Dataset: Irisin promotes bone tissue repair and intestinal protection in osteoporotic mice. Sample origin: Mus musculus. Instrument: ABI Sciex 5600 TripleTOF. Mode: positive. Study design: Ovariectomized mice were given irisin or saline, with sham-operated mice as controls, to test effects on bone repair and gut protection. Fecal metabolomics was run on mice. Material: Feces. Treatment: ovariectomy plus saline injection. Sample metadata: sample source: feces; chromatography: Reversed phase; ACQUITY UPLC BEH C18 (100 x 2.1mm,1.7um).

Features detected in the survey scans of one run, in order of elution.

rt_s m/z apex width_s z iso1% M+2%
24 99.084 8.6e5 11 - - -
34 203.564 2.0e6 3 - - -
34 183.051 1.9e6 3 - - -
35 99.045 1.0e6 5 - - -
36 217.989 7.3e5 3 - - -
36 255.939 2.2e6 4 - - -
36 110.005 1.6e6 3 - - -
36 123.035 1.1e6 6 - - -
36 128.024 8.4e5 5 - - -
36 125.981 8.1e5 7 - - -
37 106.539 1.3e6 4 - - -
37 110.044 1.2e6 7 - - -
37 244.947 1.0e6 7 - - -
37 150.048 9.7e5 6 - - -
37 125.076 7.2e5 7 - - -
38 169.046 3.0e6 7 - - -
38 91.025 2.7e6 6 - - -
38 268.015 2.4e6 6 - - -
38 161.030 2.3e6 5 - - -
38 170.041 2.2e6 7 - - -
38 99.043 1.9e6 5 - - -
38 149.953 1.5e6 8 - - -
38 130.522 1.3e6 5 - - -
38 227.984 1.3e6 5 - - -
38 384.926 1.2e6 5 - - -
38 177.007 1.1e6 7 - - -
38 192.062 1.0e6 7 - - -
38 158.012 1.0e6 6 - - -
38 190.980 1.0e6 7 - - -
38 88.024 9.9e5 7 - - -
38 119.036 9.5e5 5 - - -
38 288.956 9.4e5 5 - - -
38 106.004 8.8e5 4 - - -
38 99.549 8.3e5 7 - - -
38 103.543 8.1e5 6 - - -
38 104.031 8.1e5 9 - - -
38 79.019 6.5e6 7 - - -
38 98.551 5.2e6 7 - - -
38 105.004 4.9e6 5 - - -
38 268.948 4.3e6 5 - - -
38 89.545 3.8e6 5 - - -
38 122.569 3.0e6 7 - - -
38 156.014 3.0e6 5 - - -
38 119.014 2.6e6 5 - - -
38 245.995 2.1e6 5 - - -
38 91.524 2.1e6 5 - - -
38 140.526 1.8e6 6 - - -
38 75.033 1.8e6 5 - - -
38 88.953 1.7e6 6 - - -
38 165.051 1.7e6 6 - - -
38 140.028 1.5e6 5 - - -
38 183.964 1.2e6 5 - - -
38 171.006 1.2e6 5 - - -
38 125.530 1.1e6 6 - - -
38 92.043 1.0e6 5 - - -
38 263.934 1.0e6 5 - - -
38 93.039 9.9e5 7 - - -
38 111.562 9.9e5 5 - - -
38 147.025 9.7e5 5 - - -
38 159.051 9.5e5 5 - - -
38 120.013 9.0e5 4 - - -
38 254.562 8.8e5 4 - - -
38 86.026 8.6e5 5 - - -
38 92.541 7.4e5 7 - - -
38 131.076 7.4e5 7 - - -
38 120.033 7.3e5 6 - - -
38 113.040 7.1e5 4 - - -
38 132.998 7.1e5 5 - - -
38 126.984 7.0e5 5 - - -
39 91.543 7.1e6 5 - - -
39 182.963 4.5e6 5 - - -
39 164.067 4.5e6 6 1 14 15
39 118.035 4.4e6 7 - - -
39 119.049 4.3e6 6 - - -
39 127.003 4.2e6 6 - - -
39 129.979 4.2e6 6 - - -
39 219.985 3.7e6 5 - - -
39 202.971 3.6e6 4 - - -
39 423.955 3.5e6 5 - - -
39 309.975 3.5e6 5 - - -
39 146.030 3.2e6 7 - - -
39 220.982 3.2e6 6 - - -
39 95.546 3.1e6 6 - - -
39 201.974 2.8e6 5 - - -
39 286.959 2.8e6 6 - - -
39 139.018 2.4e6 6 - - -
39 147.516 2.1e6 6 - - -
39 425.953 2.0e6 5 1 36 -
39 87.535 2.0e6 7 - - -
39 101.028 1.9e6 7 - - -
39 142.035 1.9e6 5 - - -
39 112.979 1.9e6 6 - - -
39 269.949 1.7e6 5 - - -
39 128.520 1.7e6 6 - - -
39 308.218 1.6e6 7 - - -
39 270.946 1.6e6 6 - - -
39 184.960 1.5e6 5 - - -
39 395.961 1.4e6 4 - - -
39 138.511 1.4e6 6 - - -
39 269.011 1.4e6 5 - - -
39 84.035 1.4e6 5 - - -
39 79.516 1.4e6 6 - - -
39 310.976 1.3e6 5 - - -
39 337.970 1.2e6 5 - - -
39 383.930 1.1e6 5 - - -
39 111.560 1.1e6 5 - - -
39 114.022 1.1e6 5 - - -
39 105.017 1.1e6 5 - - -
39 107.001 1.0e6 5 - - -
39 302.936 1.0e6 5 - - -
39 130.557 1.0e6 5 - - -
39 401.940 9.4e5 3 - - -
39 120.981 9.1e5 7 - - -
39 103.548 9.0e5 6 - - -
39 181.600 8.9e5 4 - - -
39 397.958 8.8e5 3 - - -
39 426.901 8.0e5 3 - - -
39 402.937 7.7e5 3 - - -
40 214.918 5.9e6 5 - - -
40 139.527 5.4e6 6 - - -
40 353.947 3.6e6 5 1 33 28
40 398.907 3.4e6 5 - - -
40 136.008 3.2e6 7 - - -
40 251.161 3.1e6 6 - - -
40 234.962 2.9e6 5 - - -
40 284.926 2.6e6 5 1 30 23
40 328.898 2.1e6 5 - - -
40 208.082 1.9e6 6 - - -
40 382.929 1.7e6 5 - - -
40 232.929 1.7e6 5 - - -
40 424.956 1.7e6 5 - - -
40 311.972 1.6e6 5 - - -
40 399.908 1.5e6 5 - - -
40 369.925 1.5e6 5 - - -
40 400.940 1.4e6 5 - - -
40 439.933 1.4e6 5 1 44 -
40 157.170 1.4e6 5 - - -
40 330.931 1.4e6 5 - - -
40 400.904 1.3e6 5 - - -
40 138.103 1.3e6 5 - - -
40 240.954 1.2e6 6 - - -
40 140.962 1.1e6 5 - - -
40 282.991 1.1e6 5 - - -
40 325.953 1.1e6 5 - - -
40 112.967 1.1e6 7 - - -
40 144.992 1.0e6 7 - - -
40 237.021 1.0e6 3 - - -
40 287.960 9.9e5 5 - - -
40 183.062 9.8e5 6 - - -
40 117.998 9.7e5 6 - - -
40 112.059 9.7e5 6 - - -
40 237.145 9.5e5 5 - - -
40 138.028 9.3e5 6 - - -
40 416.917 9.1e5 3 - - -
40 88.521 9.0e5 7 - - -
40 78.530 8.9e5 5 - - -
40 346.909 7.5e5 5 - - -
40 185.066 7.5e5 5 - - -
40 255.945 5.6e6 5 - - -
40 146.165 5.1e6 7 - - -
40 112.087 4.8e6 5 - - -
40 309.166 4.2e6 6 1 16 -
40 102.536 2.7e6 7 - - -
40 312.921 2.4e6 5 1 25 -
40 274.140 1.5e6 6 - - -
40 243.960 1.5e6 5 - - -
40 133.097 1.4e6 4 - - -
40 442.879 1.4e6 5 - - -
40 94.042 1.2e6 7 - - -
40 414.884 1.2e6 3 - - -
40 95.061 1.1e6 5 - - -
40 97.534 9.6e5 7 - - -
40 218.150 9.3e5 5 - - -
40 528.864 6.9e5 4 - - -
41 140.082 6.0e6 3 - - -
41 188.176 5.5e6 5 - - -
41 185.115 4.4e6 9 - - -
41 144.048 2.8e6 7 - - -
41 266.928 2.8e6 3 - - -
41 301.141 2.0e6 13 - - -
41 126.103 1.9e6 6 - - -
41 330.203 1.7e6 5 - - -
41 168.077 1.6e6 13 - - -
41 291.977 1.4e6 3 - - -
41 250.950 1.4e6 3 - - -
41 180.087 1.2e6 11 - - -
41 317.116 1.2e6 6 - - -
41 235.166 1.1e6 5 - - -
41 103.123 1.1e6 5 - - -
41 182.093 1.1e6 10 - - -
41 139.098 1.0e6 5 - - -
41 215.151 1.0e6 6 - - -
41 339.167 1.0e6 4 - - -
41 360.213 9.6e5 4 - - -
41 129.139 9.3e5 5 - - -
41 175.144 8.4e5 6 - - -
41 316.187 8.4e5 3 - - -
41 161.129 7.9e5 9 - - -
42 152.947 3.3e6 5 - - -
42 318.938 2.0e6 3 - - -
